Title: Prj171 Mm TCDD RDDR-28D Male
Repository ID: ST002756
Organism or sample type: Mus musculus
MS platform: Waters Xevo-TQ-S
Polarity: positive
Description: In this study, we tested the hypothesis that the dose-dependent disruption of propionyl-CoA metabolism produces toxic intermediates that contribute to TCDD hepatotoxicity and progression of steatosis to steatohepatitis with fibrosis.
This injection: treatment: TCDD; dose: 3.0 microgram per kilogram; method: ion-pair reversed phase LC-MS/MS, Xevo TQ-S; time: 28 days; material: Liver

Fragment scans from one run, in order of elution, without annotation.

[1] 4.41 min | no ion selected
Very strong, 70-100%: m/z 208.000
Medium, 10-30%: m/z 156.100, 194.000
Weak, 0-10%: m/z 150.100

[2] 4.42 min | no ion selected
Very strong, 70-100%: m/z 208.000
Strong, 30-70%: m/z 194.000
Medium, 10-30%: m/z 150.100, 156.100

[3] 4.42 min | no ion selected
Very strong, 70-100%: m/z 208.000
Medium, 10-30%: m/z 150.100, 194.000
Weak, 0-10%: m/z 156.100

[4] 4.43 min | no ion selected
Very strong, 70-100%: m/z 208.000
Medium, 10-30%: m/z 194.000
Weak, 0-10%: m/z 150.100

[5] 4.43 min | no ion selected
Very strong, 70-100%: m/z 208.000
Medium, 10-30%: m/z 194.000
Weak, 0-10%: m/z 150.100

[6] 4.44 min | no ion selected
Very strong, 70-100%: m/z 208.000
Medium, 10-30%: m/z 150.100, 194.000
Weak, 0-10%: m/z 156.100

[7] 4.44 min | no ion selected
Very strong, 70-100%: m/z 208.000
Medium, 10-30%: m/z 150.100, 194.000
Weak, 0-10%: m/z 156.100

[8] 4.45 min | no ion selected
Very strong, 70-100%: m/z 208.000
Medium, 10-30%: m/z 150.100, 194.000

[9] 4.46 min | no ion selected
Very strong, 70-100%: m/z 208.000
Medium, 10-30%: m/z 150.100, 156.100, 194.000

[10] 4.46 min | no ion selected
Very strong, 70-100%: m/z 208.000
Medium, 10-30%: m/z 150.100, 156.100, 194.000

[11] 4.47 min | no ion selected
Very strong, 70-100%: m/z 208.000
Medium, 10-30%: m/z 150.100, 194.000
Weak, 0-10%: m/z 156.100

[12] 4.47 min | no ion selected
Very strong, 70-100%: m/z 208.000
Strong, 30-70%: m/z 194.000
Medium, 10-30%: m/z 150.100

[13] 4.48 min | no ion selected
Very strong, 70-100%: m/z 208.000
Strong, 30-70%: m/z 194.000
Medium, 10-30%: m/z 150.100
Weak, 0-10%: m/z 156.100

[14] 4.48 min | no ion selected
Very strong, 70-100%: m/z 208.000
Strong, 30-70%: m/z 194.000
Medium, 10-30%: m/z 150.100, 156.100

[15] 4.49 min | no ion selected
Very strong, 70-100%: m/z 208.000
Strong, 30-70%: m/z 194.000
Medium, 10-30%: m/z 150.100, 156.100

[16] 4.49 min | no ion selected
Very strong, 70-100%: m/z 208.000
Medium, 10-30%: m/z 150.100, 156.100, 194.000

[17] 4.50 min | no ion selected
Very strong, 70-100%: m/z 208.000
Medium, 10-30%: m/z 150.100, 156.100, 194.000

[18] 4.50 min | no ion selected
Very strong, 70-100%: m/z 208.000
Medium, 10-30%: m/z 156.100, 194.000
Weak, 0-10%: m/z 150.100

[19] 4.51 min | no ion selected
Very strong, 70-100%: m/z 208.000
Strong, 30-70%: m/z 150.100
Medium, 10-30%: m/z 156.100, 194.000

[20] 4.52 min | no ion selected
Very strong, 70-100%: m/z 208.000
Medium, 10-30%: m/z 150.100, 156.100, 194.000

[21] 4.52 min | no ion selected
Very strong, 70-100%: m/z 208.000
Strong, 30-70%: m/z 150.100
Medium, 10-30%: m/z 194.000

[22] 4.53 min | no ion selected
Very strong, 70-100%: m/z 208.000
Strong, 30-70%: m/z 150.100, 194.000
Medium, 10-30%: m/z 156.100

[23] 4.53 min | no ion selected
Very strong, 70-100%: m/z 208.000
Strong, 30-70%: m/z 150.100
Medium, 10-30%: m/z 156.100, 194.000

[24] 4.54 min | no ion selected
Very strong, 70-100%: m/z 208.000
Strong, 30-70%: m/z 194.000
Medium, 10-30%: m/z 150.100, 156.100

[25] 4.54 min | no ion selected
Very strong, 70-100%: m/z 150.100, 208.000
Strong, 30-70%: m/z 194.000
Medium, 10-30%: m/z 156.100

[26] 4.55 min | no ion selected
Very strong, 70-100%: m/z 150.100, 208.000
Strong, 30-70%: m/z 156.100, 194.000

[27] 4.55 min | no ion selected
Very strong, 70-100%: m/z 208.000
Strong, 30-70%: m/z 150.100, 194.000
Medium, 10-30%: m/z 156.100

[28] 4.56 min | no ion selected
Very strong, 70-100%: m/z 150.100, 208.000
Strong, 30-70%: m/z 156.100, 194.000

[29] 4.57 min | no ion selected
Very strong, 70-100%: m/z 208.000
Strong, 30-70%: m/z 150.100, 156.100, 194.000

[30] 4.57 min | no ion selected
Very strong, 70-100%: m/z 150.100, 208.000
Strong, 30-70%: m/z 156.100, 194.000
